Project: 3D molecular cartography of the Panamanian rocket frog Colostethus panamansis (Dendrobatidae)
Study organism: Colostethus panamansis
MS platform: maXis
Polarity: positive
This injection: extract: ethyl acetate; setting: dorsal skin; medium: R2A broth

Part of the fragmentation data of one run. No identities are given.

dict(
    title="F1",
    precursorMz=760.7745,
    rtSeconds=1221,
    peak_list={758.5936: 4, 691.5092: 6, 422.8863: 7, 420.8887: 12, 362.9233: 17, 354.8960: 5, 352.8951: 23, 300.9651: 4, 226.9507: 100, 218.9185: 14, 216.9221: 53, 158.9627: 15, 150.9326: 4, 101.0677: 4}
)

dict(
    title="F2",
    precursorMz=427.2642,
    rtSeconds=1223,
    peak_list={409.2794: 35, 383.2382: 9, 382.2342: 59, 299.1663: 10, 298.1664: 100, 280.1577: 8, 270.1862: 17, 237.1062: 8, 220.1357: 11, 212.1283: 9, 210.1457: 10, 185.1165: 12, 167.1067: 16, 158.9607: 10}
)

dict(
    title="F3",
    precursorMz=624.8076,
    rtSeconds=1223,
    peak_list={623.0302: 19, 622.0287: 100, 558.0237: 6, 540.0054: 18, 477.9930: 4, 475.9956: 3, 455.9905: 5, 393.9727: 3, 355.0695: 4, 299.0633: 5, 226.9523: 14, 223.0627: 4, 216.9226: 8, 158.9616: 4}
)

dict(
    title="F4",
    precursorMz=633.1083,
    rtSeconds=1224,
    peak_list={631.3969: 13, 357.0672: 44, 356.0724: 11, 352.9003: 16, 328.1555: 11, 314.9190: 11, 288.0056: 11, 287.0186: 19, 286.0026: 11, 269.9760: 10, 226.9498: 100, 222.9620: 11, 216.9244: 14, 158.9634: 43}
)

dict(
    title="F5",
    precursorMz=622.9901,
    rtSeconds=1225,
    peak_list={558.0186: 24, 541.0042: 32, 540.0068: 100, 477.9868: 63, 475.9970: 22, 455.9891: 22, 415.9736: 18, 413.9798: 23, 393.9687: 29, 373.9585: 9, 331.9532: 21, 289.9434: 9, 226.9493: 16, 216.9196: 17}
)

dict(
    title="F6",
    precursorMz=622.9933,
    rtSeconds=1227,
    peak_list={558.0122: 28, 541.0072: 8, 540.0052: 100, 477.9881: 34, 475.9854: 25, 455.9862: 18, 415.9744: 11, 413.9730: 10, 393.9738: 23, 333.9476: 7, 331.9487: 10, 292.9354: 8, 291.9395: 7, 226.9461: 8}
)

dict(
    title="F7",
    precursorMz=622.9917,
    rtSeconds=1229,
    peak_list={558.0145: 26, 541.0073: 11, 540.0044: 100, 477.9896: 37, 475.9964: 28, 455.9849: 14, 415.9726: 17, 413.9784: 16, 393.9666: 24, 351.9581: 10, 331.9551: 10, 291.9312: 8, 287.9471: 8, 204.9733: 8}
)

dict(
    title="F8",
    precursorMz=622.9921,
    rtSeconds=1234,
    peak_list={558.0167: 37, 541.0078: 10, 540.0043: 100, 477.9878: 41, 475.9923: 27, 455.9858: 22, 415.9718: 13, 413.9766: 20, 395.9614: 6, 393.9685: 26, 351.9558: 10, 331.9524: 11, 291.9390: 7, 289.9428: 8}
)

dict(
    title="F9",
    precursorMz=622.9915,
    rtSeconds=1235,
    peak_list={558.0154: 36, 541.0073: 10, 540.0059: 100, 477.9887: 40, 475.9933: 27, 457.9812: 8, 455.9852: 20, 415.9706: 9, 413.9741: 16, 393.9695: 22, 351.9605: 11, 331.9540: 15, 289.9436: 7, 125.9925: 6}
)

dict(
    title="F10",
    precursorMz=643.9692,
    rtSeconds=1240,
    peak_list={623.0280: 76, 596.2169: 72, 561.2972: 82, 523.0851: 79, 504.6747: 66, 481.3222: 92, 473.2390: 71, 378.8289: 100, 363.9025: 66, 359.3336: 71, 353.9078: 66, 353.7294: 77, 352.0476: 71, 289.9059: 88}
)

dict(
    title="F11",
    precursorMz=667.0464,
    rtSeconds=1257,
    peak_list={624.0503: 3, 623.0383: 11, 622.0283: 100, 605.8346: 2, 558.0233: 6, 544.6985: 2, 540.0028: 14, 537.6467: 2, 536.7412: 3, 477.8627: 2, 446.0157: 2, 440.8388: 3, 416.9634: 2, 310.9335: 2}
)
